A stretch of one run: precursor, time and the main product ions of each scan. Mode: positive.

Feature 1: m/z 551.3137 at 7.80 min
(551.319 100)
(477.234 13)
(549.373 11)
(451.215 6)
(495.271 6)
(232.142 4)
(421.186 4)
(393.186 4)
(549.269 4)
(201.107 4)
(452.256 4)
(377.197 4)
(449.236 3)
(548.383 3)
(549.297 3)
(229.111 3)
(233.100 3)
(421.162 3)
(357.141 3)
(225.191 3)
(103.030 3)
(251.115 3)
(310.288 3)
(452.393 3)
(247.236 3)
(281.144 3)
(265.242 3)
(378.180 3)

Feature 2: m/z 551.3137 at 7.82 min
(551.317 100)
(549.367 11)
(549.302 6)
(307.240 4)
(495.258 4)
(180.994 4)
(252.071 3)
(107.091 3)
(85.054 3)
(375.185 3)
(377.197 3)
(449.245 3)
(321.127 2)
(477.221 2)
(479.228 2)
(548.359 2)
(275.213 2)
(548.411 2)
(263.237 2)
(323.253 2)
(477.258 2)
(233.083 2)
(511.340 2)
(534.367 2)
(249.156 2)
(324.253 2)
(450.220 2)
(155.069 2)

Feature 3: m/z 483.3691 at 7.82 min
(481.351 100)
(293.257 27)
(189.117 26)
(367.355 25)
(149.093 23)
(163.153 23)
(199.146 21)
(133.070 20)
(181.157 20)
(445.369 20)
(102.064 20)
(111.072 20)
(97.065 19)
(140.113 18)
(95.087 18)
(297.249 17)
(175.136 17)
(328.287 16)
(429.261 16)
(227.102 16)
(467.278 15)
(423.237 14)
(447.372 14)
(325.220 13)
(465.406 13)
(441.332 12)
(209.121 12)
(245.143 12)

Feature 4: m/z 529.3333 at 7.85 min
(269.070 100)
(251.055 92)
(325.131 61)
(381.195 45)
(381.170 44)
(223.061 39)
(195.067 36)
(509.450 33)
(297.122 29)
(353.192 29)
(151.067 27)
(254.019 26)
(382.196 24)
(325.060 23)
(455.262 22)
(255.093 21)
(283.159 21)
(381.290 21)
(245.077 21)
(163.149 20)
(262.146 20)
(510.386 19)
(168.061 19)
(227.095 19)
(509.386 19)
(339.293 18)
(164.108 18)
(177.056 17)

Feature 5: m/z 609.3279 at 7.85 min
(609.321 100)
(553.263 12)
(554.264 10)
(553.230 9)
(607.461 7)
(261.107 7)
(127.115 6)
(284.297 6)
(294.121 6)
(295.166 6)
(317.208 5)
(233.073 5)
(441.110 5)
(195.141 5)
(405.344 5)
(593.530 5)
(607.410 5)
(304.193 5)
(482.268 5)
(167.067 5)
(189.108 5)
(247.052 5)
(366.153 5)
(315.230 5)
(531.318 5)
(573.571 5)
(111.087 4)
(591.479 4)

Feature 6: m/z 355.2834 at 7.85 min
(331.290 100)
(201.144 72)
(113.047 57)
(156.997 56)
(100.065 55)
(161.088 55)
(194.197 55)
(299.150 53)
(313.301 47)
(209.175 46)
(353.271 44)
(333.297 43)
(111.114 42)
(261.214 42)
(93.073 42)
(222.051 41)
(155.113 39)
(353.331 39)
(227.204 37)
(314.287 37)
(195.171 36)
(95.079 31)
(283.262 31)
(331.209 30)
(213.180 28)
(127.091 26)
(337.279 23)

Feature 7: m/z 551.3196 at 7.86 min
(551.323 100)
(549.368 25)
(478.261 12)
(549.307 12)
(293.211 11)
(217.107 8)
(391.157 8)
(133.107 7)
(439.431 7)
(549.241 7)
(339.108 7)
(345.317 7)
(366.182 7)
(495.280 6)
(449.262 6)
(452.272 6)
(181.041 6)
(434.322 6)
(144.105 6)
(233.076 6)
(291.227 6)
(347.185 6)
(393.173 6)
(493.385 5)
(403.168 5)
(181.156 5)
(234.083 5)
(421.106 5)

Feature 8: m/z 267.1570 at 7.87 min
(267.153 100)
(249.261 13)
(249.138 5)
(250.149 3)

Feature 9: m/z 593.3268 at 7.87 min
(593.320 100)
(537.267 10)
(101.056 7)
(591.349 7)
(538.257 6)
(591.407 6)
(591.438 5)
(590.378 5)
(279.226 5)
(481.185 4)
(577.494 4)
(185.096 4)
(96.088 4)
(591.291 4)
(217.094 4)
(95.084 4)
(231.211 3)
(267.120 3)
(333.253 3)
(115.075 3)
(299.239 3)
(140.100 3)
(149.131 3)
(109.104 3)
(295.241 3)
(322.158 3)
(407.332 3)
(166.013 3)

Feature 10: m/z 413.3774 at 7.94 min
(411.360 100)
(177.125 89)
(159.118 73)
(395.385 69)
(185.123 54)
(411.291 50)
(156.029 48)
(355.308 46)
(157.098 45)
(183.116 43)
(165.128 43)
(396.357 43)
(221.148 41)
(358.313 41)
(131.086 40)
(200.150 38)
(411.320 38)
(197.119 37)
(228.169 37)
(110.094 35)
(83.089 34)
(95.091 34)
(144.070 34)
(202.133 34)
(219.152 34)
(298.235 32)
(395.270 32)
(395.325 32)

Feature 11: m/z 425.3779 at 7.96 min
(217.197 100)
(423.332 92)
(313.252 83)
(161.127 71)
(189.162 70)
(407.363 69)
(95.090 68)
(229.207 67)
(270.235 58)
(177.151 57)
(162.092 53)
(180.989 53)
(274.211 50)
(350.159 50)
(243.209 50)
(187.135 49)
(293.117 47)
(125.060 45)
(182.109 45)
(368.174 45)
(152.991 44)
(269.212 44)
(407.313 44)
(272.236 44)
(265.209 43)
(216.145 41)
(309.253 41)
(127.118 39)

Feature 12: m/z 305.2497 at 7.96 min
(169.090 100)
(145.080 76)
(229.200 70)
(247.160 68)
(78.012 67)
(107.070 62)
(303.198 60)
(264.180 59)
(268.211 48)

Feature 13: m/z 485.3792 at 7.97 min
(227.127 100)
(201.111 83)
(201.154 75)
(301.210 73)
(449.369 72)
(460.934 71)
(288.188 67)
(211.104 61)
(483.325 60)
(353.332 59)
(482.282 56)
(465.278 53)
(424.281 52)
(409.347 51)
(483.375 51)
(467.395 49)
(447.374 47)
(480.905 37)
(443.347 35)
(482.357 32)
(415.324 31)
(346.870 28)
(483.259 23)
(482.419 21)

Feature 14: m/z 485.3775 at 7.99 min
(485.381 100)
(483.365 41)
(483.320 31)
(209.122 31)
(313.218 25)
(189.111 24)
(209.100 23)
(470.376 20)
(173.075 19)
(183.128 17)
(163.108 17)
(261.108 17)
(340.196 14)
(231.160 14)
(417.321 14)
(448.345 13)
(219.084 13)
(408.237 12)
(331.260 12)
(155.111 9)
(482.332 9)
(237.110 9)
(435.282 9)
(467.333 8)
(427.408 5)

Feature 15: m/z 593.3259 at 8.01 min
(593.327 100)
(537.268 14)
(591.416 11)
(519.282 6)
(591.479 6)
(481.215 6)
(551.382 6)
(186.087 5)
(275.179 5)
(147.091 5)
(391.201 5)
(576.472 5)
(181.083 4)
(197.112 4)
(313.070 4)
(408.338 4)
(283.145 4)
(309.199 4)
(389.071 4)
(538.251 4)
(539.273 4)
(491.228 4)
(179.137 4)
(199.102 4)
(325.188 4)
(129.090 3)
(211.022 3)
(267.237 3)

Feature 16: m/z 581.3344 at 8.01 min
(579.430 100)
(223.041 60)
(409.220 59)
(579.269 59)
(142.101 56)
(412.297 55)
(408.190 50)
(177.004 50)
(284.100 50)
(180.992 49)
(163.079 48)
(335.237 48)
(223.100 45)
(349.118 45)
(409.302 44)
(579.097 44)
(265.215 43)
(454.205 40)
(356.220 39)
(277.024 38)
(207.117 37)
(211.119 37)
(276.111 37)
(449.187 37)
(453.206 37)
(562.449 37)
(389.041 35)
(262.983 35)

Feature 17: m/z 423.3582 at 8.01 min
(423.362 100)
(245.225 55)
(199.000 45)
(180.984 44)
(243.209 43)
(293.111 34)
(163.098 32)
(421.294 32)
(153.071 28)
(285.232 28)
(406.368 28)
(257.163 27)
(159.121 26)
(91.054 24)
(143.076 24)
(189.157 24)
(368.193 24)
(237.103 24)
(145.094 22)
(203.185 22)
(385.367 22)
(209.136 22)
(215.178 21)
(267.206 20)
(269.192 20)
(421.238 20)
(175.146 20)
(421.353 20)

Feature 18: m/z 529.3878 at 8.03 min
(190.173 100)
(205.192 88)
(203.180 85)
(189.157 73)
(261.159 65)
(163.148 59)
(111.079 54)
(527.362 52)
(177.155 52)
(215.167 51)
(95.086 50)
(251.061 50)
(204.156 49)
(218.194 49)
(527.151 49)
(419.291 48)
(93.072 46)
(451.380 43)
(101.059 43)
(410.355 42)
(204.175 41)
(470.366 40)
(113.061 40)
(269.237 40)
(207.105 39)
(331.222 39)
(192.190 38)
(265.220 38)

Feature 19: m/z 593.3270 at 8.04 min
(591.389 100)
(537.358 64)
(199.130 64)
(153.090 60)
(577.502 60)
(261.216 58)
(280.227 53)
(285.237 51)
(115.071 50)
(321.181 50)
(295.298 46)
(479.350 46)
(133.057 45)
(218.198 45)
(249.218 45)
(279.239 45)
(327.343 45)
(401.344 45)
(551.378 45)
(107.091 43)
(159.112 43)
(275.201 43)
(591.439 43)
(403.353 42)
(591.501 42)
(209.077 41)
(233.231 41)
(272.243 41)

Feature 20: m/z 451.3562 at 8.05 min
(451.352 100)
(217.186 16)
(191.182 14)
(247.171 13)
(261.184 13)
(449.349 13)
(449.240 12)
(150.104 12)
(167.105 12)
(175.159 11)
(199.158 11)
(203.178 11)
(273.182 11)
(391.331 11)
(215.178 11)
(391.364 11)
(131.073 10)
(167.090 10)
(173.127 10)
(244.220 10)
(183.114 9)
(231.140 9)
(241.185 9)
(421.365 9)
(175.134 9)
(295.198 9)
(121.103 9)
(178.163 9)

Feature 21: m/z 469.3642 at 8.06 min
(469.358 100)
(193.168 44)
(467.362 43)
(243.210 41)
(219.123 34)
(261.104 34)
(391.341 32)
(124.121 32)
(191.181 32)
(109.105 31)
(451.375 29)
(167.111 28)
(163.127 27)
(431.375 27)
(161.134 26)
(366.300 25)
(449.304 25)
(451.332 24)
(392.333 24)
(189.165 23)
(411.312 23)
(303.203 22)
(208.164 22)
(187.139 21)
(252.191 21)
(146.107 20)
(154.107 20)
(185.135 20)

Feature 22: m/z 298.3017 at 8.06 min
(261.275 100)
(279.208 89)
(279.247 80)
(261.250 66)
(262.224 64)
(214.194 63)
(169.104 54)
(280.261 43)

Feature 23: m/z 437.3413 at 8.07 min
(437.339 100)
(419.324 1)
(227.144 1)
(391.306 1)
(421.341 1)
(435.372 1)
(245.190 1)
(232.146 1)
(247.204 1)
(435.336 1)
(200.153 1)
(420.313 1)
(299.206 1)
(274.260 1)
(419.272 1)
(159.107 1)
(209.115 1)
(157.107 1)
(215.153 1)
(409.427 1)
(271.208 1)
(204.144 1)
(226.135 1)
(291.201 1)
(189.123 1)
(262.255 1)
(379.244 1)
(243.211 1)

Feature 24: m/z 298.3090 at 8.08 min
(109.098 100)
(131.081 95)
(279.098 95)
(83.085 88)
(169.167 86)
(279.219 86)
(149.130 73)
(239.243 70)
(143.105 62)
(127.076 39)
(209.182 32)
(163.138 29)
(115.075 23)

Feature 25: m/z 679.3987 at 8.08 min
(679.407 100)
(365.141 79)
(117.090 36)
(337.110 22)
(229.034 18)
(677.459 14)
(677.397 13)
(471.285 12)
(549.273 11)
(425.314 11)
(663.494 11)
(353.271 10)
(389.254 10)
(423.125 10)
(233.181 10)
(341.134 10)
(367.143 10)
(204.976 10)
(366.137 10)
(676.454 10)
(599.438 10)
(175.130 9)
(338.105 9)
(539.382 9)
(550.266 9)
(526.087 9)
(273.188 9)
(644.445 9)

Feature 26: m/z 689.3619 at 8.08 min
(689.356 100)
(479.247 30)
(197.005 19)
(497.286 17)
(497.247 15)
(187.028 14)
(117.091 14)
(233.085 13)
(687.493 12)
(633.251 11)
(480.252 10)
(235.161 10)
(99.076 9)
(481.276 9)
(687.426 9)
(175.130 9)
(401.194 9)
(498.275 9)
(225.048 9)
(176.138 8)
(621.416 8)
(196.969 7)
(633.199 7)
(169.016 7)
(448.281 7)
(385.273 7)
(497.144 7)
(371.210 7)

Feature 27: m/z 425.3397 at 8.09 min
(425.342 100)
(423.331 75)
(423.247 53)
(180.995 53)
(107.084 42)
(159.122 41)
(119.086 31)
(389.324 27)
(423.273 26)
(423.388 26)
(97.068 25)
(205.191 25)
(182.111 25)
(253.194 25)
(367.182 24)
(313.241 24)
(209.220 23)
(293.134 22)
(310.257 22)
(269.230 21)
(285.282 20)
(287.200 20)
(367.221 20)
(367.260 20)
(299.294 20)
(229.198 19)
(161.090 19)
(243.208 19)

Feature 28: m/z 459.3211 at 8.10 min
(459.328 100)
(457.362 34)
(439.357 21)
(243.215 14)
(411.367 12)
(440.366 10)
(411.341 10)
(163.145 7)
(175.150 7)
(439.310 7)
(457.300 6)
(249.174 6)
(283.231 5)
(412.358 5)
(289.222 5)
(213.171 5)
(217.162 5)
(117.092 5)
(189.137 5)
(159.106 4)
(441.241 4)
(287.231 4)
(203.168 4)
(338.293 4)
(385.369 4)
(192.176 4)
(381.278 4)
(244.207 4)

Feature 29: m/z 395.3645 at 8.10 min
(395.359 100)
(393.301 22)
(85.105 16)
(393.154 16)
(95.084 16)
(185.140 15)
(149.128 15)
(94.070 14)
(133.104 14)
(105.072 13)
(296.229 13)
(257.213 12)
(93.071 12)
(171.123 12)
(172.108 12)
(119.087 12)
(157.104 12)
(95.036 12)
(221.233 12)
(214.150 11)
(107.088 11)
(111.117 11)
(241.173 11)
(175.090 10)
(136.122 10)
(249.248 10)
(166.170 10)
(212.157 10)

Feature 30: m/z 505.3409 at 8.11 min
(505.347 100)
(463.369 23)
(159.074 14)
(309.165 13)
(180.991 10)
(483.357 10)
(489.244 10)
(463.261 9)
(169.810 9)
(485.378 9)
(502.330 9)
(346.301 8)
(199.124 8)
(255.062 8)
(464.359 8)
(280.183 8)
(502.382 8)
(489.443 8)
(464.296 7)
(463.535 7)
(382.177 7)
(464.318 7)
(354.279 7)
(249.111 6)
(503.275 6)
(466.057 6)
(481.330 5)
(503.407 2)

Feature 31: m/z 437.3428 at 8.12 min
(437.343 100)
(178.175 10)
(257.182 10)
(113.065 10)
(233.194 9)
(215.180 9)
(419.400 9)
(266.170 9)
(231.119 8)
(203.145 8)
(231.173 8)
(435.425 8)
(247.208 7)
(135.108 7)
(175.066 7)
(377.295 7)
(285.231 7)
(279.208 6)
(303.230 6)
(360.386 6)
(281.196 6)
(279.274 5)
(225.225 5)
(261.185 5)
(109.104 5)
(434.363 5)
(280.234 5)
(315.240 5)

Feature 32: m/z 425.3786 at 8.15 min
(95.082 100)
(205.189 98)
(407.362 92)
(180.993 78)
(231.210 75)
(423.326 66)
(191.173 59)
(203.185 55)
(233.180 52)
(201.162 52)
(215.180 50)
(245.197 49)
(204.184 45)
(269.221 43)
(107.084 42)
(245.215 41)
(93.071 41)
(207.179 40)
(189.129 40)
(219.185 40)
(162.138 38)
(257.231 38)
(161.098 37)
(177.164 36)
(297.132 35)
(230.199 35)
(192.113 34)
(205.161 34)

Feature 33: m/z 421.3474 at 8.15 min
(421.344 100)
(269.224 40)
(229.202 36)
(213.138 35)
(151.151 34)
(293.115 34)
(419.306 31)
(159.119 24)
(201.167 22)
(268.213 21)
(165.119 21)
(123.120 19)
(217.194 19)
(341.196 18)
(367.123 18)
(376.221 18)
(95.082 17)
(393.360 17)
(283.222 16)
(241.198 16)
(110.096 16)
(213.030 16)
(405.309 16)
(180.986 15)
(243.208 15)
(237.039 15)
(319.232 13)
(380.272 13)

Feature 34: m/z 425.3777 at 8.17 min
(425.372 100)
(205.193 38)
(271.242 37)
(191.175 35)
(407.365 34)
(408.365 33)
(245.223 26)
(207.173 21)
(231.207 19)
(137.131 18)
(180.985 18)
(221.188 17)
(189.166 17)
(203.180 16)
(217.195 14)
(177.166 13)
(257.225 12)
(109.102 12)
(215.177 12)
(187.155 11)
(285.260 11)
(218.194 10)
(93.074 10)
(173.097 10)
(175.153 10)
(179.173 10)
(133.094 9)
(163.148 9)

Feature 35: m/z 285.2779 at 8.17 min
(191.185 100)
(97.067 94)
(185.198 94)
(97.094 81)
(203.114 69)
(266.238 56)
(281.691 53)

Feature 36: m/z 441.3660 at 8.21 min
(439.352 100)
(203.169 44)
(109.104 38)
(163.149 38)
(193.103 34)
(245.180 34)
(219.217 33)
(189.130 31)
(137.134 31)
(439.398 30)
(253.194 28)
(205.196 28)
(439.231 27)
(190.141 27)
(299.212 26)
(127.094 25)
(195.213 25)
(249.265 25)
(197.102 25)
(125.136 25)
(205.994 25)
(421.386 25)
(164.118 24)
(191.101 24)
(287.225 24)
(173.131 24)
(215.138 24)
(241.194 23)

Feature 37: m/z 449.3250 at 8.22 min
(447.311 100)
(447.249 47)
(434.238 41)
(183.100 40)
(111.124 39)
(111.047 39)
(217.171 37)
(290.230 36)
(411.363 36)
(178.120 35)
(109.067 34)
(344.983 34)
(181.106 32)
(429.381 32)
(389.348 30)
(203.150 29)
(430.373 27)
(391.177 26)
(415.349 24)
(447.172 24)
(264.190 22)
(393.345 18)
(429.334 17)

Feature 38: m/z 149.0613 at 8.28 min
(149.061 100)
(105.009 27)
(123.968 20)

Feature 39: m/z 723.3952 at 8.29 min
(723.401 100)
(175.135 25)
(721.352 20)
(447.275 17)
(117.095 17)
(621.418 16)
(622.331 16)
(667.335 15)
(721.421 14)
(621.385 13)
(313.199 12)
(157.112 12)
(260.233 12)
(594.342 11)
(181.126 11)
(335.048 11)
(339.304 11)
(621.281 11)
(223.135 10)
(379.066 10)
(611.275 10)
(345.150 10)
(665.312 10)
(330.189 10)
(419.203 10)
(219.163 9)
(364.318 9)
(439.271 9)

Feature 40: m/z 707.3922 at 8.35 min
(707.399 100)
(175.134 49)
(117.092 27)
(233.167 25)
(365.127 16)
(337.088 14)
(108.087 13)
(349.265 12)
(231.161 12)
(157.126 11)
(425.318 11)
(705.367 11)
(133.086 10)
(291.223 9)
(115.072 9)
(293.217 9)
(159.138 8)
(367.287 8)
(251.188 8)
(483.359 8)
(541.393 8)
(307.214 8)
(101.096 7)
(309.247 7)
(166.131 7)
(177.054 7)
(338.121 7)
(117.017 7)

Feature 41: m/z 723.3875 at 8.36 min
(723.393 100)
(415.357 13)
(667.328 9)
(611.257 8)
(611.224 7)
(721.540 6)
(668.329 6)
(685.430 6)
(611.190 5)
(721.470 5)
(297.154 5)
(593.243 5)
(397.357 4)
(444.080 4)
(537.193 4)
(720.496 4)
(648.318 4)
(321.140 4)
(389.083 4)
(499.146 4)
(505.323 4)
(583.204 4)
(365.190 4)
(474.307 4)
(679.458 4)
(706.564 4)
(187.131 4)
(275.049 4)

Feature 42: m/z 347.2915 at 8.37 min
(347.292 100)
(199.116 17)
(261.199 13)
(113.078 11)
(313.248 10)
(345.177 8)
(345.269 7)
(345.207 5)
(149.127 3)

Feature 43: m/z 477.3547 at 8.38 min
(477.352 100)
(321.239 6)
(167.068 6)
(279.238 6)
(196.122 6)
(437.307 5)
(192.077 5)
(261.213 5)
(197.157 5)
(221.120 5)
(125.077 4)
(291.161 4)
(419.180 4)
(149.135 4)
(439.329 4)
(415.298 4)
(416.355 4)
(365.172 3)
(475.361 3)
(433.432 3)
(435.283 3)
(461.398 2)
(338.417 2)

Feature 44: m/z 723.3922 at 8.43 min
(723.389 100)
(667.324 13)
(611.258 7)
(537.197 4)
(499.133 4)
(555.185 4)
(721.424 4)
(668.341 3)
(612.262 2)
(667.212 2)
(611.204 2)
(349.123 2)
(668.270 2)
(465.206 2)
(521.274 2)
(593.231 2)
(481.136 2)
(593.291 2)
(556.217 2)
(337.112 2)
(363.133 2)
(421.190 2)
(669.340 1)
(335.068 1)
(720.375 1)
(443.072 1)
(613.280 1)
(521.243 1)

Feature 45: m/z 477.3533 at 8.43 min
(475.361 100)
(97.058 68)
(161.120 43)
(391.254 41)
(411.299 40)
(196.179 39)
(192.115 37)
(115.041 36)
(233.074 36)
(474.320 34)
(231.119 32)
(271.252 32)
(379.246 32)
(409.313 25)
(469.460 23)
(351.273 23)
(433.302 21)
(459.387 18)
(175.168 14)
(207.111 10)

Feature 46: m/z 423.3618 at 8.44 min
(327.264 100)
(180.991 56)
(95.089 46)
(163.153 36)
(205.195 35)
(109.101 34)
(259.190 34)
(421.337 31)
(271.202 27)
(219.180 25)
(109.087 24)
(421.366 23)
(123.114 21)
(180.962 21)
(179.172 20)
(254.205 20)
(421.295 20)
(173.139 19)
(252.201 19)
(161.128 18)
(99.073 18)
(243.208 17)
(297.264 17)
(241.161 17)
(313.251 17)
(187.136 17)
(189.160 16)
(328.200 16)

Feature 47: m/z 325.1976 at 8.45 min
(325.197 100)
(157.100 8)
(269.133 7)
(285.279 6)
(152.154 5)
(262.276 5)
(255.215 4)
(306.182 4)
(323.159 4)
(227.184 4)

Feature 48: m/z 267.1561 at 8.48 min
(267.156 100)
(249.151 27)
(233.150 24)
(248.146 21)
(265.120 17)

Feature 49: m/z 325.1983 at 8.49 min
(325.199 100)
(261.896 8)
(291.186 7)
(307.258 7)
(267.265 6)
(290.134 6)
(159.822 6)
(237.224 5)
(269.091 5)
(323.315 4)

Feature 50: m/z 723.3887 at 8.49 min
(723.390 100)
(667.320 12)
(611.259 5)
(555.211 5)
(521.260 4)
(465.184 4)
(465.219 4)
(721.405 4)
(499.132 3)
(667.219 3)
(409.142 3)
(555.100 3)
(421.214 3)
(593.246 3)
(482.132 3)
(522.270 2)
(537.211 2)
(720.474 2)
(466.208 2)
(721.516 2)
(109.083 2)
(453.124 2)
(537.189 2)
(667.247 2)
(537.133 2)
(647.117 2)
(721.345 2)
(463.112 2)

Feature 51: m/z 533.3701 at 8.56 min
(531.385 100)
(199.175 88)
(117.091 48)
(516.349 40)
(531.302 40)
(171.139 40)
(211.129 39)
(247.107 36)
(519.422 36)
(530.407 36)
(303.107 35)
(249.109 29)
(284.116 29)
(531.528 26)
(282.278 21)
(531.561 21)
(325.170 19)
(408.325 19)
(294.139 18)
(415.318 14)

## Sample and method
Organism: Homo sapiens
Instrument: maXis
Sample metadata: material: skin swab; method: reverse phase C18, positive ESI, maXis II; treatment: decomposition of donor body outdoors; extract: 80% methanol; clinical group: deceased
Project: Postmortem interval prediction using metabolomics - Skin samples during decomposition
